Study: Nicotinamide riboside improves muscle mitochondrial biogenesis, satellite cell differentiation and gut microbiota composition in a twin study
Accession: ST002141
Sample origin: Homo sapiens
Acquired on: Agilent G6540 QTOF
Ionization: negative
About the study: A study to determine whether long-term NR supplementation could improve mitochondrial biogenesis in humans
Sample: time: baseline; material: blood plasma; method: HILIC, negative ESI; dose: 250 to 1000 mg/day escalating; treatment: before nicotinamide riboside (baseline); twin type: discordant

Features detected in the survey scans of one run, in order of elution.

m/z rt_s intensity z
789.004 615 8.5e2 -
306.999 616 9.6e2 -
492.998 617 8.8e2 -
701.009 617 8.3e2 -
564.999 618 8.6e2 -
450.996 618 9.2e2 -
506.997 618 8.6e2 -
391.000 618 8.2e2 -
336.994 619 9.5e2 -
555.001 620 8.7e2 -
560.997 620 9.2e2 -
593.003 621 9.3e2 -
715.002 621 8.6e2 -
510.995 621 9.7e2 -
605.000 622 8.6e2 -
418.996 623 1.0e3 -
400.998 623 9.1e2 -
162.839 623 8.5e2 -
354.997 623 8.3e2 -
308.997 623 1.0e3 -
318.989 623 9.3e2 -
314.990 624 1.1e3 -
423.000 624 9.0e2 -
410.991 624 8.4e2 -
603.003 625 8.5e2 -
341.001 626 8.2e2 -
230.987 626 1.1e3 -
376.990 626 9.3e2 -
699.002 626 9.2e2 -
396.995 626 8.9e2 -
522.998 626 8.3e2 -
406.994 627 1.0e3 -
611.006 627 1.0e3 -
540.994 628 1.1e3 -
350.989 628 8.3e2 -
478.992 628 8.8e2 -
408.994 629 1.1e3 -
180.973 629 1.0e3 -
370.995 629 8.5e2 -
711.004 629 8.3e2 -
440.994 629 1.0e3 -
454.997 629 8.5e2 -
536.999 630 9.0e2 -
466.999 630 8.6e2 -
356.990 630 8.3e2 -
296.998 630 8.2e2 -
294.986 631 1.3e3 -
601.005 631 8.3e2 -
508.994 632 8.7e2 -
450.993 632 1.0e3 -
374.988 632 9.7e2 -
661.003 632 8.3e2 -
514.994 633 8.6e2 -
268.986 634 1.1e3 -
568.994 634 8.4e2 -
476.994 635 9.2e2 -
500.995 635 8.4e2 -
452.997 635 8.3e2 -
276.993 636 1.0e3 -
230.985 636 9.8e2 -
468.995 637 8.9e2 -
679.004 637 9.6e2 -
356.992 637 9.5e2 -
400.995 638 9.2e2 -
324.993 639 1.1e3 -
492.997 639 8.9e2 -
432.995 639 9.0e2 -
391.002 640 1.0e3 -
670.989 643 8.6e2 -
382.991 644 8.4e2 -
318.985 645 9.2e2 -
396.993 646 9.6e2 -
548.999 647 9.5e2 -
518.991 647 8.4e2 -
326.988 647 1.1e3 -
376.989 647 1.1e3 -
592.994 648 1.1e3 -
480.998 648 8.4e2 -
691.002 648 9.6e2 -
386.990 648 9.1e2 -
761.008 648 8.9e2 -
571.000 648 8.4e2 -
558.992 649 1.1e3 -
465.002 649 9.1e2 -
402.999 649 8.7e2 -
302.990 650 8.7e2 -
414.999 650 8.7e2 -
280.989 650 1.0e3 -
292.989 650 9.0e2 -
600.994 650 9.0e2 -
579.002 650 8.7e2 -
392.990 650 8.2e2 -
400.989 651 1.0e3 -
524.990 651 8.7e2 -
797.004 651 8.5e2 -
230.991 651 8.3e2 -
610.998 652 1.1e3 -
625.005 652 9.0e2 -
585.001 652 8.7e2 -
446.999 653 1.0e3 -
676.996 653 9.4e2 -
569.002 653 9.0e2 -
508.991 653 1.1e3 -
624.996 653 9.7e2 -
575.004 653 8.5e2 -
480.991 654 9.7e2 -
558.992 654 9.4e2 -
751.003 654 9.4e2 -
544.994 654 9.2e2 -
594.993 654 9.2e2 -
524.999 654 8.9e2 -
278.992 654 8.4e2 -
341.001 654 1.2e3 -
713.001 654 9.6e2 -
484.997 654 9.2e2 -
619.005 654 8.8e2 -
552.995 654 8.6e2 -
638.997 654 8.4e2 -
448.993 655 1.1e3 -
438.995 655 1.0e3 -
296.994 655 9.4e2 -
394.992 655 9.3e2 -
406.990 655 8.6e2 -
740.999 655 8.5e2 -
396.991 656 1.2e3 -
420.992 656 1.1e3 -
517.000 656 1.1e3 -
364.990 656 1.0e3 -
512.996 656 9.8e2 -
338.991 656 9.6e2 -
426.989 656 1.1e3 -
340.995 656 1.1e3 -
737.011 656 1.1e3 -
800.999 656 8.6e2 -
833.006 656 8.4e2 -
334.993 657 1.1e3 -
632.996 657 1.1e3 -
481.000 657 9.8e2 -
829.005 657 8.3e2 -
509.000 658 1.1e3 -
637.002 658 1.1e3 -
420.999 658 1.0e3 -
370.997 658 9.9e2 -
382.996 658 8.8e2 -
539.003 658 8.4e2 -
484.991 658 1.1e3 -
444.992 658 1.1e3 -
654.997 658 1.1e3 -
807.004 658 8.7e2 -
875.012 658 8.3e2 -
667.000 659 1.1e3 -
298.994 659 1.0e3 -
514.994 659 1.0e3 -
342.989 659 1.0e3 -
755.008 659 9.1e2 -
929.005 659 8.3e2 -
380.997 659 1.0e3 -
346.993 659 9.3e2 -
760.998 659 9.2e2 -
571.004 659 8.7e2 -
292.988 660 1.2e3 -
504.997 660 1.1e3 -
406.992 660 1.1e3 -
352.987 660 8.7e2 -
274.994 660 8.6e2 -
330.998 660 8.2e2 -
394.990 661 1.2e3 -
593.000 661 1.1e3 -
312.995 661 1.0e3 -
288.994 661 1.0e3 -
622.997 661 9.5e2 -
819.002 661 9.0e2 -
531.002 661 1.2e3 -
424.992 661 1.1e3 -
462.996 661 1.1e3 -
877.009 661 8.4e2 -
613.005 662 1.2e3 -
398.996 662 1.1e3 -
320.997 662 1.1e3 -
737.005 662 1.0e3 -
741.006 662 1.0e3 -
510.997 662 9.8e2 -
835.007 662 9.0e2 -
939.009 662 8.2e2 -
348.994 662 1.0e3 -
774.999 662 9.3e2 -
843.003 662 8.3e2 -
1055.016 662 8.2e2 -
727.007 663 1.2e3 -
554.994 663 1.1e3 -
781.002 663 1.1e3 -
442.988 663 1.1e3 -
791.001 663 1.1e3 -
286.985 663 1.0e3 -
767.007 663 9.9e2 -
362.992 663 9.8e2 -
714.998 663 9.8e2 -
863.014 663 8.7e2 -
346.998 663 8.3e2 -
879.005 663 8.2e2 -
